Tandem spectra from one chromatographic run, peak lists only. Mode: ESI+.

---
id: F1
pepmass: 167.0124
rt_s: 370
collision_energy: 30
msms:
  - [84.960, 0.33]
  - [102.970, 0.11]
  - [107.049, 0.02]
  - [108.045, 0.02]
  - [120.081, 1.00]
  - [120.981, 0.05]
  - [121.065, 0.03]
  - [121.084, 0.13]
  - [121.101, 0.02]
  - [122.060, 0.02]
  - [124.050, 0.02]
  - [125.071, 0.02]
  - [125.964, 0.03]
  - [125.986, 0.02]
  - [126.055, 0.03]
  - [126.955, 0.02]
  - [131.049, 0.03]
  - [138.055, 0.02]
  - [139.086, 0.03]
  - [140.070, 0.02]
  - [142.967, 0.03]
  - [143.975, 0.02]
  - [143.996, 0.04]
  - [144.965, 0.03]
  - [149.023, 0.46]
  - [149.060, 0.02]
  - [149.071, 0.02]
  - [150.027, 0.02]

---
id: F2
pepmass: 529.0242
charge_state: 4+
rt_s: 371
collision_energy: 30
msms:
  - [183.149, 0.68]
  - [187.071, 0.39]
  - [195.113, 0.29]
  - [199.071, 0.39]
  - [208.108, 0.38]
  - [209.091, 0.70]
  - [211.144, 0.34]
  - [212.102, 0.32]
  - [217.082, 0.58]
  - [226.118, 1.00]
  - [240.098, 0.36]
  - [240.134, 0.41]
  - [243.145, 0.71]
  - [258.109, 0.30]
  - [308.160, 0.44]
  - [313.186, 0.58]
  - [323.171, 0.36]
  - [325.185, 0.54]
  - [340.197, 0.31]
  - [408.259, 0.33]
  - [436.255, 0.40]
  - [453.280, 0.72]
  - [514.265, 0.36]
  - [525.263, 0.29]
  - [543.275, 0.30]
  - [638.350, 0.30]
  - [656.359, 0.44]
  - [785.400, 0.41]

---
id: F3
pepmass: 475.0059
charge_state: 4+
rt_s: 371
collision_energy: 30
msms:
  - [181.133, 0.29]
  - [183.149, 0.35]
  - [185.092, 0.27]
  - [187.143, 0.30]
  - [205.096, 0.29]
  - [208.107, 0.44]
  - [209.092, 0.32]
  - [211.143, 0.36]
  - [212.103, 0.47]
  - [213.122, 0.29]
  - [213.144, 0.26]
  - [226.117, 0.59]
  - [240.134, 1.00]
  - [243.144, 0.52]
  - [257.124, 0.32]
  - [313.186, 0.33]
  - [323.171, 0.56]
  - [340.198, 0.48]
  - [346.091, 0.25]
  - [368.191, 0.42]
  - [382.092, 0.30]
  - [442.230, 0.43]
  - [453.282, 0.45]
  - [497.234, 0.42]
  - [543.278, 0.29]
  - [656.365, 0.34]
  - [828.464, 0.35]
  - [1480.234, 0.36]

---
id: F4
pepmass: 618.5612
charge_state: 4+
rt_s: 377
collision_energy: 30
msms:
  - [195.076, 0.14]
  - [212.103, 0.11]
  - [216.134, 0.13]
  - [217.082, 0.13]
  - [230.113, 0.36]
  - [240.133, 0.22]
  - [258.108, 0.06]
  - [258.145, 0.13]
  - [302.124, 0.10]
  - [313.187, 0.15]
  - [341.162, 0.64]
  - [341.667, 0.20]
  - [349.676, 0.22]
  - [359.155, 0.12]
  - [392.220, 0.17]
  - [424.218, 0.11]
  - [442.228, 0.16]
  - [452.214, 0.11]
  - [487.252, 0.13]
  - [543.281, 0.06]
  - [583.282, 0.18]
  - [601.293, 1.00]
  - [602.295, 0.33]
  - [625.295, 0.10]
  - [638.351, 0.12]
  - [656.360, 0.16]
  - [785.399, 0.13]
  - [1042.506, 0.09]

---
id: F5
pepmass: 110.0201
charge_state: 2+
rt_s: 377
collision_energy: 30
msms:
  - [55.055, 0.02]
  - [66.491, 0.02]
  - [67.055, 0.01]
  - [68.050, 0.02]
  - [69.070, 0.07]
  - [72.938, 0.02]
  - [75.496, 0.01]
  - [77.999, 0.04]
  - [82.065, 0.03]
  - [83.061, 0.01]
  - [86.007, 0.03]
  - [86.505, 0.01]
  - [87.004, 1.00]
  - [87.506, 0.06]
  - [88.004, 0.03]
  - [88.023, 0.01]
  - [90.948, 0.02]
  - [94.012, 0.05]
  - [95.012, 0.01]
  - [96.010, 0.26]
  - [97.010, 0.05]
  - [98.512, 0.16]
  - [99.014, 0.01]
  - [110.020, 0.01]
  - [113.964, 0.20]
  - [131.974, 0.21]
  - [154.990, 0.02]

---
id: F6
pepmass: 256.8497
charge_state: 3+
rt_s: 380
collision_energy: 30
msms:
  - [57.071, 0.09]
  - [67.055, 0.06]
  - [70.066, 0.05]
  - [81.070, 0.17]
  - [84.081, 0.05]
  - [85.065, 0.09]
  - [86.097, 0.06]
  - [92.672, 0.05]
  - [92.677, 0.06]
  - [102.092, 0.05]
  - [112.051, 1.00]
  - [123.117, 0.42]
  - [140.069, 0.10]
  - [143.094, 0.50]
  - [143.595, 0.06]
  - [151.087, 0.22]
  - [182.097, 0.20]
  - [184.134, 0.09]
  - [190.125, 0.09]
  - [193.139, 0.25]
  - [202.107, 0.43]
  - [211.072, 0.06]
  - [228.102, 0.09]
  - [234.178, 0.06]
  - [239.139, 0.19]
  - [245.149, 0.09]
  - [302.197, 0.18]
  - [345.239, 0.07]

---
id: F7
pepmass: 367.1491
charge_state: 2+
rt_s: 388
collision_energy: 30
msms:
  - [60.045, 0.08]
  - [70.066, 0.11]
  - [85.029, 0.06]
  - [129.102, 0.06]
  - [130.065, 0.11]
  - [131.034, 0.08]
  - [132.081, 0.08]
  - [144.081, 0.16]
  - [156.081, 0.21]
  - [188.071, 0.68]
  - [189.074, 0.08]
  - [202.087, 0.14]
  - [218.065, 0.18]
  - [229.097, 1.00]
  - [230.081, 0.05]
  - [230.101, 0.09]
  - [240.102, 0.08]
  - [247.108, 0.08]
  - [258.113, 0.23]
  - [271.108, 0.07]
  - [276.122, 0.28]
  - [296.093, 0.07]
  - [303.132, 0.13]
  - [314.102, 0.08]
  - [331.127, 0.13]
  - [332.112, 0.57]
  - [333.115, 0.08]
  - [349.138, 0.24]

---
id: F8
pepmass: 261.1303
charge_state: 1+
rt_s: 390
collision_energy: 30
msms:
  - [70.066, 0.01]
  - [84.081, 0.01]
  - [104.108, 0.01]
  - [129.102, 0.01]
  - [149.024, 0.02]
  - [180.169, 0.01]
  - [214.145, 0.01]
  - [261.130, 1.00]

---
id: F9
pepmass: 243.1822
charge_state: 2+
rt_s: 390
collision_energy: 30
msms:
  - [51.385, 0.05]
  - [54.191, 0.05]
  - [62.061, 0.30]
  - [70.066, 0.06]
  - [71.564, 0.05]
  - [83.316, 0.05]
  - [84.045, 0.09]
  - [86.097, 0.32]
  - [92.675, 0.06]
  - [96.865, 0.04]
  - [102.091, 1.00]
  - [104.107, 0.09]
  - [112.051, 0.09]
  - [123.117, 0.43]
  - [128.071, 0.05]
  - [132.102, 0.21]
  - [139.138, 0.05]
  - [145.096, 0.07]
  - [152.460, 0.05]
  - [165.804, 0.05]
  - [197.090, 0.05]
  - [197.129, 0.24]
  - [225.123, 0.09]
  - [243.182, 0.09]
  - [302.196, 0.35]
  - [303.199, 0.07]
  - [389.378, 0.06]

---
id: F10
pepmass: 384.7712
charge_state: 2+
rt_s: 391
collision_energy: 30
msms:
  - [57.071, 0.03]
  - [62.061, 0.11]
  - [81.070, 0.06]
  - [84.081, 0.04]
  - [85.065, 0.05]
  - [102.092, 1.00]
  - [103.095, 0.05]
  - [123.117, 0.25]
  - [124.120, 0.03]
  - [128.107, 0.04]
  - [166.159, 0.02]
  - [184.169, 0.16]
  - [193.138, 0.11]
  - [193.640, 0.03]
  - [202.107, 0.19]
  - [234.177, 0.18]
  - [234.679, 0.07]
  - [284.185, 0.12]
  - [285.183, 0.03]
  - [302.197, 0.05]
  - [314.711, 0.05]
  - [334.727, 0.26]
  - [335.229, 0.11]
  - [384.771, 0.22]
  - [485.285, 0.12]
  - [486.289, 0.03]
  - [585.374, 0.22]
  - [586.377, 0.06]

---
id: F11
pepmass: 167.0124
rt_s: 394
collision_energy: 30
msms:
  - [84.960, 0.46]
  - [102.970, 0.13]
  - [107.049, 0.02]
  - [107.086, 0.03]
  - [108.044, 0.02]
  - [120.081, 1.00]
  - [120.981, 0.08]
  - [121.066, 0.03]
  - [121.084, 0.13]
  - [122.060, 0.03]
  - [124.051, 0.04]
  - [125.071, 0.03]
  - [125.964, 0.04]
  - [125.986, 0.04]
  - [126.055, 0.03]
  - [127.039, 0.03]
  - [131.049, 0.04]
  - [138.055, 0.03]
  - [138.991, 0.02]
  - [139.087, 0.03]
  - [140.071, 0.03]
  - [142.967, 0.06]
  - [143.975, 0.04]
  - [143.997, 0.07]
  - [144.966, 0.04]
  - [149.023, 0.56]
  - [149.070, 0.02]
  - [150.055, 0.02]

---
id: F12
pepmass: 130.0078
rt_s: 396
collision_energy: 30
msms:
  - [56.050, 0.02]
  - [69.070, 0.02]
  - [83.061, 0.01]
  - [84.045, 1.00]
  - [84.081, 0.05]
  - [85.048, 0.02]
  - [87.004, 0.14]
  - [96.010, 0.04]
  - [113.964, 0.02]

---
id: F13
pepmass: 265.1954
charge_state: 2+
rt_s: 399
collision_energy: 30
msms:
  - [57.071, 0.05]
  - [62.061, 0.27]
  - [70.066, 0.04]
  - [70.194, 0.03]
  - [70.970, 0.03]
  - [81.070, 0.17]
  - [84.081, 0.06]
  - [86.097, 0.06]
  - [87.044, 0.05]
  - [92.673, 0.06]
  - [95.086, 0.04]
  - [102.091, 1.00]
  - [106.086, 0.17]
  - [120.081, 0.04]
  - [122.071, 0.06]
  - [123.117, 0.65]
  - [142.191, 0.03]
  - [144.102, 0.14]
  - [146.117, 0.68]
  - [205.085, 0.05]
  - [214.143, 0.16]
  - [220.049, 0.05]
  - [265.195, 0.43]
  - [302.196, 0.28]
  - [346.223, 0.46]
  - [347.225, 0.06]
  - [424.305, 0.05]

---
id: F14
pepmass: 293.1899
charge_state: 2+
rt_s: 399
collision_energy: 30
msms:
  - [57.071, 0.14]
  - [70.066, 0.13]
  - [81.070, 0.10]
  - [85.065, 0.30]
  - [86.097, 0.17]
  - [92.673, 0.44]
  - [93.070, 0.13]
  - [98.091, 0.08]
  - [102.388, 0.09]
  - [123.117, 0.33]
  - [143.093, 0.29]
  - [145.049, 0.33]
  - [147.043, 0.11]
  - [149.096, 0.08]
  - [152.238, 0.08]
  - [162.076, 0.11]
  - [187.108, 0.09]
  - [202.107, 1.00]
  - [223.131, 0.10]
  - [243.146, 0.71]
  - [243.647, 0.12]
  - [258.104, 0.09]
  - [275.148, 0.12]
  - [275.200, 0.19]
  - [302.196, 0.09]
  - [324.215, 0.08]
  - [445.254, 0.15]
  - [446.257, 0.09]

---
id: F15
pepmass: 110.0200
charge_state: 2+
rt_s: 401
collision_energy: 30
msms:
  - [55.055, 0.02]
  - [66.491, 0.02]
  - [67.055, 0.01]
  - [68.050, 0.02]
  - [69.070, 0.07]
  - [72.938, 0.02]
  - [77.999, 0.04]
  - [82.065, 0.03]
  - [83.050, 0.01]
  - [83.061, 0.02]
  - [86.007, 0.04]
  - [86.506, 0.02]
  - [87.004, 1.00]
  - [87.506, 0.05]
  - [88.004, 0.03]
  - [90.948, 0.01]
  - [94.012, 0.05]
  - [95.012, 0.01]
  - [96.010, 0.35]
  - [96.511, 0.02]
  - [97.010, 0.05]
  - [98.512, 0.16]
  - [105.015, 0.02]
  - [110.020, 0.01]
  - [113.964, 0.22]
  - [131.974, 0.24]
  - [154.990, 0.02]

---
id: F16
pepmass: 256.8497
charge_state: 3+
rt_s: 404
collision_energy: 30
msms:
  - [62.061, 0.12]
  - [81.070, 0.17]
  - [84.081, 0.02]
  - [85.065, 0.04]
  - [95.086, 0.03]
  - [102.092, 1.00]
  - [103.095, 0.04]
  - [121.076, 0.03]
  - [123.117, 0.61]
  - [124.120, 0.04]
  - [128.107, 0.02]
  - [145.049, 0.03]
  - [162.076, 0.01]
  - [164.609, 0.10]
  - [165.111, 0.01]
  - [173.122, 0.03]
  - [184.169, 0.02]
  - [193.138, 0.50]
  - [193.640, 0.16]
  - [202.107, 0.27]
  - [203.110, 0.02]
  - [284.185, 0.04]
  - [293.190, 0.04]
  - [302.196, 0.36]
  - [303.199, 0.05]
  - [324.215, 0.06]
  - [345.237, 0.15]
  - [346.241, 0.01]

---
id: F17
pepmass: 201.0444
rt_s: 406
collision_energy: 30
msms:
  - [118.065, 0.02]
  - [119.073, 0.01]
  - [141.010, 0.01]
  - [154.042, 1.00]
  - [155.045, 0.16]
  - [156.038, 0.33]

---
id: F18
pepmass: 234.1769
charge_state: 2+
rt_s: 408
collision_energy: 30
msms:
  - [55.547, 0.02]
  - [62.061, 0.10]
  - [62.864, 0.02]
  - [77.713, 0.02]
  - [79.978, 0.02]
  - [81.070, 0.03]
  - [86.470, 0.02]
  - [88.022, 0.10]
  - [88.039, 0.02]
  - [102.092, 0.30]
  - [104.107, 0.03]
  - [105.760, 0.02]
  - [118.086, 0.03]
  - [123.117, 0.13]
  - [129.037, 0.02]
  - [137.518, 0.02]
  - [145.050, 0.03]
  - [159.117, 0.02]
  - [193.049, 0.03]
  - [193.138, 1.00]
  - [193.640, 0.22]
  - [193.929, 0.03]
  - [202.107, 0.45]
  - [203.110, 0.03]
  - [211.941, 0.16]
  - [216.138, 0.04]
  - [324.216, 0.09]
  - [327.974, 0.02]

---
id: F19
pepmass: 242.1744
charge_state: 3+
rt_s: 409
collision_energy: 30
msms:
  - [58.066, 0.47]
  - [62.061, 0.11]
  - [81.070, 0.29]
  - [85.065, 0.14]
  - [102.092, 0.98]
  - [123.117, 1.00]
  - [124.120, 0.09]
  - [128.107, 0.06]
  - [140.143, 0.19]
  - [142.596, 0.11]
  - [145.050, 0.07]
  - [154.042, 0.61]
  - [155.045, 0.27]
  - [156.038, 0.76]
  - [164.610, 0.11]
  - [171.125, 0.64]
  - [171.627, 0.11]
  - [193.138, 0.35]
  - [197.128, 0.09]
  - [200.047, 0.29]
  - [201.050, 0.16]
  - [202.044, 0.50]
  - [202.107, 0.39]
  - [258.169, 0.58]
  - [301.212, 0.13]
  - [302.194, 0.28]
  - [324.215, 0.07]
  - [345.238, 0.17]

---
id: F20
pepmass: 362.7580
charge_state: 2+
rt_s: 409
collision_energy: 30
msms:
  - [58.066, 0.23]
  - [62.061, 0.09]
  - [70.066, 0.06]
  - [81.070, 0.10]
  - [84.081, 0.06]
  - [86.097, 0.03]
  - [102.092, 1.00]
  - [103.095, 0.02]
  - [123.117, 0.34]
  - [128.107, 0.03]
  - [140.143, 0.13]
  - [159.027, 0.02]
  - [171.125, 0.03]
  - [184.090, 0.06]
  - [193.138, 0.08]
  - [202.107, 0.36]
  - [203.109, 0.02]
  - [212.165, 0.08]
  - [234.177, 0.02]
  - [260.085, 0.07]
  - [284.186, 0.06]
  - [319.158, 0.17]
  - [341.243, 0.11]
  - [362.758, 0.16]
  - [541.348, 0.20]
  - [542.348, 0.06]
  - [585.372, 0.02]
  - [586.371, 0.02]

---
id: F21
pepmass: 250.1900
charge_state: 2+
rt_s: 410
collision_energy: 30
msms:
  - [62.061, 0.17]
  - [72.045, 0.06]
  - [76.076, 0.16]
  - [81.070, 0.11]
  - [92.675, 0.19]
  - [93.086, 0.05]
  - [95.086, 0.06]
  - [98.061, 0.05]
  - [102.092, 1.00]
  - [103.095, 0.06]
  - [116.107, 0.81]
  - [123.117, 0.60]
  - [137.046, 0.06]
  - [140.070, 0.04]
  - [158.081, 0.12]
  - [160.061, 0.04]
  - [186.076, 0.10]
  - [190.071, 0.04]
  - [191.070, 0.06]
  - [226.954, 0.13]
  - [231.097, 0.41]
  - [232.080, 0.10]
  - [232.101, 0.19]
  - [250.190, 0.47]
  - [302.196, 0.34]
  - [316.211, 0.50]
  - [317.213, 0.06]
  - [438.321, 0.06]

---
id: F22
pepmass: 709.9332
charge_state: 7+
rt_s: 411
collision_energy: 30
msms:
  - [344.128, 0.48]
  - [355.160, 0.54]
  - [373.174, 0.32]
  - [424.220, 0.35]
  - [442.228, 0.47]
  - [514.263, 0.32]
  - [543.270, 0.35]
  - [544.206, 0.58]
  - [585.251, 1.00]
  - [586.255, 0.31]
  - [619.307, 0.40]
  - [625.293, 0.33]
  - [638.350, 0.33]
  - [656.364, 0.48]
  - [714.352, 0.32]
  - [716.287, 0.46]
  - [769.392, 0.33]
  - [769.887, 0.51]
  - [773.897, 0.43]
  - [778.376, 0.36]
  - [785.404, 0.55]
  - [787.335, 0.35]
  - [830.905, 0.51]
  - [831.403, 0.96]
  - [901.800, 0.34]
  - [907.472, 0.35]
  - [916.368, 0.70]
  - [1042.517, 0.34]

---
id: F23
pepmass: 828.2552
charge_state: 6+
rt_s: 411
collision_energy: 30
msms:
  - [355.160, 0.49]
  - [514.263, 0.38]
  - [544.207, 0.42]
  - [585.245, 0.37]
  - [619.303, 0.45]
  - [625.288, 0.33]
  - [656.362, 0.39]
  - [748.352, 0.31]
  - [769.401, 0.43]
  - [769.883, 0.35]
  - [773.887, 0.38]
  - [774.397, 0.31]
  - [778.384, 0.35]
  - [785.395, 0.44]
  - [822.404, 0.41]
  - [830.903, 0.94]
  - [831.405, 1.00]
  - [831.907, 0.31]
  - [876.407, 0.30]
  - [901.463, 0.31]
  - [901.810, 0.31]
  - [907.484, 0.32]
  - [908.138, 0.40]
  - [916.368, 0.54]
  - [936.484, 0.36]
  - [950.487, 0.30]
  - [1005.442, 0.42]
  - [1170.613, 0.29]

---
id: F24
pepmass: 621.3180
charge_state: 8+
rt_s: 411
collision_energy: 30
msms:
  - [344.127, 0.05]
  - [373.173, 0.02]
  - [385.270, 0.04]
  - [442.229, 0.05]
  - [543.275, 0.02]
  - [544.205, 0.04]
  - [585.256, 0.11]
  - [585.373, 1.00]
  - [586.379, 0.14]
  - [601.296, 0.04]
  - [625.287, 0.02]
  - [638.348, 0.02]
  - [656.365, 0.05]
  - [689.363, 0.02]
  - [713.861, 0.02]
  - [716.287, 0.05]
  - [763.414, 0.02]
  - [785.405, 0.02]
  - [786.395, 0.02]
  - [787.334, 0.02]
  - [813.391, 0.05]
  - [859.437, 0.02]
  - [913.470, 0.02]
  - [916.361, 0.03]
  - [950.826, 0.02]
  - [958.535, 0.02]
  - [959.038, 0.02]
  - [1042.506, 0.02]

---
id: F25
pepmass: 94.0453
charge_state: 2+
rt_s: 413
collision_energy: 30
msms:
  - [53.039, 0.19]
  - [59.522, 0.10]
  - [60.022, 0.01]
  - [62.024, 0.01]
  - [67.055, 0.08]
  - [68.527, 0.09]
  - [71.030, 1.00]
  - [71.530, 0.11]
  - [72.028, 0.07]
  - [77.009, 0.01]
  - [77.039, 0.02]
  - [78.037, 0.06]
  - [80.035, 0.57]
  - [80.536, 0.07]
  - [81.034, 0.06]
  - [82.537, 0.22]
  - [83.038, 0.02]
  - [89.040, 0.04]
  - [91.055, 0.43]
  - [91.543, 0.06]
  - [92.058, 0.06]
  - [96.053, 0.03]
  - [100.025, 0.05]
  - [105.045, 0.10]
  - [106.048, 0.01]
  - [118.035, 0.05]

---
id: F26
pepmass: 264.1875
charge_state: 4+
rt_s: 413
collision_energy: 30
msms:
  - [81.070, 0.17]
  - [84.081, 0.04]
  - [85.065, 0.06]
  - [87.044, 0.33]
  - [102.092, 1.00]
  - [103.095, 0.05]
  - [104.071, 0.07]
  - [123.117, 0.79]
  - [124.120, 0.08]
  - [128.107, 0.05]
  - [143.094, 0.13]
  - [144.102, 0.82]
  - [145.105, 0.04]
  - [193.138, 0.19]
  - [193.640, 0.05]
  - [202.107, 0.21]
  - [234.177, 0.07]
  - [245.149, 0.03]
  - [264.188, 0.77]
  - [284.185, 0.04]
  - [302.196, 0.67]
  - [303.199, 0.12]
  - [344.206, 0.46]
  - [345.203, 0.06]
  - [345.240, 0.03]
  - [424.306, 0.07]
  - [441.329, 0.07]
  - [466.316, 0.08]

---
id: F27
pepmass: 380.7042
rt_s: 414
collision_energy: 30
msms:
  - [173.092, 0.32]
  - [197.128, 0.20]
  - [208.058, 0.13]
  - [213.086, 0.29]
  - [215.139, 0.37]
  - [216.134, 0.22]
  - [226.119, 0.30]
  - [239.664, 0.14]
  - [240.134, 0.41]
  - [242.185, 0.22]
  - [244.126, 0.21]
  - [256.642, 0.17]
  - [264.035, 0.23]
  - [270.860, 0.17]
  - [363.139, 1.00]
  - [374.933, 0.20]

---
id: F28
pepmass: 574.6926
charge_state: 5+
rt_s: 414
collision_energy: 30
msms:
  - [197.128, 0.11]
  - [201.087, 0.22]
  - [209.092, 0.21]
  - [213.087, 0.42]
  - [215.139, 0.33]
  - [226.118, 0.48]
  - [240.134, 0.27]
  - [241.081, 0.22]
  - [243.134, 0.11]
  - [244.129, 0.26]
  - [258.108, 0.15]
  - [259.092, 0.18]
  - [344.126, 0.25]
  - [355.161, 0.13]
  - [360.139, 0.11]
  - [373.172, 0.10]
  - [544.207, 0.15]
  - [567.239, 0.10]
  - [585.251, 1.00]
  - [586.254, 0.32]
  - [587.247, 0.13]
  - [698.279, 0.10]
  - [716.290, 0.31]
  - [846.962, 0.11]
  - [847.478, 0.13]
  - [863.452, 0.10]
  - [911.484, 0.10]
  - [959.517, 0.11]

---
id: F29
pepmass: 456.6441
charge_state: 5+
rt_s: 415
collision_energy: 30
msms:
  - [173.092, 0.22]
  - [184.108, 0.24]
  - [185.092, 0.31]
  - [201.087, 0.34]
  - [209.092, 0.51]
  - [213.087, 0.87]
  - [215.139, 0.38]
  - [219.079, 0.22]
  - [226.118, 1.00]
  - [240.134, 0.52]
  - [244.129, 0.32]
  - [275.207, 0.34]
  - [344.127, 0.40]
  - [388.291, 0.21]
  - [544.203, 0.25]
  - [561.354, 0.33]
  - [585.251, 0.48]
  - [603.417, 0.34]
  - [625.875, 0.28]
  - [682.418, 0.31]
  - [682.917, 0.27]
  - [731.514, 0.32]
  - [846.546, 0.22]
  - [847.514, 0.28]
  - [847.976, 0.24]
  - [848.484, 0.29]
  - [993.607, 0.46]
  - [994.618, 0.26]

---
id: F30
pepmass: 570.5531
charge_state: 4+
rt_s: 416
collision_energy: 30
msms:
  - [201.087, 0.16]
  - [209.091, 0.15]
  - [213.086, 0.41]
  - [215.138, 0.30]
  - [226.118, 0.57]
  - [240.133, 0.37]
  - [242.186, 0.20]
  - [243.133, 0.15]
  - [244.128, 0.24]
  - [275.208, 0.27]
  - [344.127, 0.29]
  - [373.172, 0.14]
  - [388.292, 0.16]
  - [415.164, 0.18]
  - [544.207, 0.20]
  - [585.251, 1.00]
  - [586.253, 0.33]
  - [587.252, 0.18]
  - [603.418, 0.21]
  - [616.870, 0.18]
  - [716.287, 0.25]
  - [731.510, 0.18]
  - [746.936, 0.15]
  - [787.329, 0.14]
  - [846.543, 0.24]
  - [847.512, 0.24]
  - [993.610, 0.39]
  - [994.607, 0.14]

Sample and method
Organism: Mus musculus
Mass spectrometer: Thermo Q Exactive Orbitrap
Material: kidney
Treatment: unilateral ischemia-reperfusion (UIR)
Time: day 21 after surgery
Method: positive mode
Strain: C57BL/6
Sample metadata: fg-4592(10 mg/kg): 10
Study: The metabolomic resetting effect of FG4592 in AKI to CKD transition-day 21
